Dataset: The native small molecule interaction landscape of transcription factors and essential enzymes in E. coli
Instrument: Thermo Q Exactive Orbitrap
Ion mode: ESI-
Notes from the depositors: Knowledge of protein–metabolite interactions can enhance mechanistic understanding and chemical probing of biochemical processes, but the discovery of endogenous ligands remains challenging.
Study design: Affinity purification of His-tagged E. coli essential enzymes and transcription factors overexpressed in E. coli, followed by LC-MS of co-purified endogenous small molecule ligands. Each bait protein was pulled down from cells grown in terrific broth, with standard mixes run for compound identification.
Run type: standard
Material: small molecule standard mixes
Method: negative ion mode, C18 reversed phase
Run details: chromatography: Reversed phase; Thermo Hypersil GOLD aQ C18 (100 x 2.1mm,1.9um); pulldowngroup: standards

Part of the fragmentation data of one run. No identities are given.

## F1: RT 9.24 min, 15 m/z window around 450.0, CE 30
57.0  41%
59.0  28%
87.0  47%
131.0  63%
147.0  100%
159.0  39%
175.0  100%
234.9  58%
264.9  43%
339.0  36%

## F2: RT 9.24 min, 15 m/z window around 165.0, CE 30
69.0  100%
87.0  12%
103.0  83%
104.0  12%
105.0  16%
115.0  4%
119.0  6%
131.0  93%
132.0  14%
133.0  24%

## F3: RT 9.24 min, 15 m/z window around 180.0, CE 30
62.0  2%
91.0  2%
119.0  57%
123.0  2%
145.0  2%
147.0  100%
148.0  2%
151.0  4%
169.0  2%
175.0  5%

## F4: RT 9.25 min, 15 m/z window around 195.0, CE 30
62.0  41%
123.0  18%
133.0  23%
151.0  37%
153.0  28%
154.9  25%
161.0  48%
167.0  22%
169.0  100%
183.0  27%

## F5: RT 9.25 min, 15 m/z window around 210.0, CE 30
131.0  11%
144.0  32%
169.0  68%
181.0  12%
183.0  100%
184.0  14%
197.0  15%
198.0  36%
204.0  21%
207.0  12%

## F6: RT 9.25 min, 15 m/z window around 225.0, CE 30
103.0  12%
131.0  33%
133.0  15%
153.0  23%
159.0  16%
167.0  28%
181.0  23%
195.0  29%
197.0  100%
198.0  12%

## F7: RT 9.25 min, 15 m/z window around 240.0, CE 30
119.0  18%
131.0  18%
133.0  39%
147.0  72%
151.0  60%
175.0  52%
181.0  65%
209.0  100%
210.0  20%
211.0  19%

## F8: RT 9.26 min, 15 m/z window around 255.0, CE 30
103.0  63%
117.0  44%
121.0  23%
131.0  100%
133.0  15%
159.0  22%
189.0  20%
215.0  18%
231.0  18%
255.2  69%

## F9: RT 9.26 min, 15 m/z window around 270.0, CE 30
62.0  8%
103.0  28%
131.0  100%
132.0  14%
133.0  20%
147.0  17%
159.0  59%
160.0  10%
161.0  12%
175.0  10%

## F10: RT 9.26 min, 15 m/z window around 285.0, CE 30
103.0  15%
119.0  17%
131.0  54%
133.0  18%
147.0  100%
159.0  26%
161.0  11%
175.0  70%
253.0  16%
283.3  29%

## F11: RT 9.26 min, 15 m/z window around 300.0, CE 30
62.0  2%
119.0  16%
147.0  100%
148.0  3%
164.9  2%
175.0  71%
176.0  3%
183.0  2%
220.9  3%
297.2  3%

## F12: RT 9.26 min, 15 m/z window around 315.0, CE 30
57.0  7%
62.0  10%
99.0  6%
119.0  9%
147.0  40%
151.0  10%
175.0  24%
183.0  56%
311.2  100%
312.2  20%
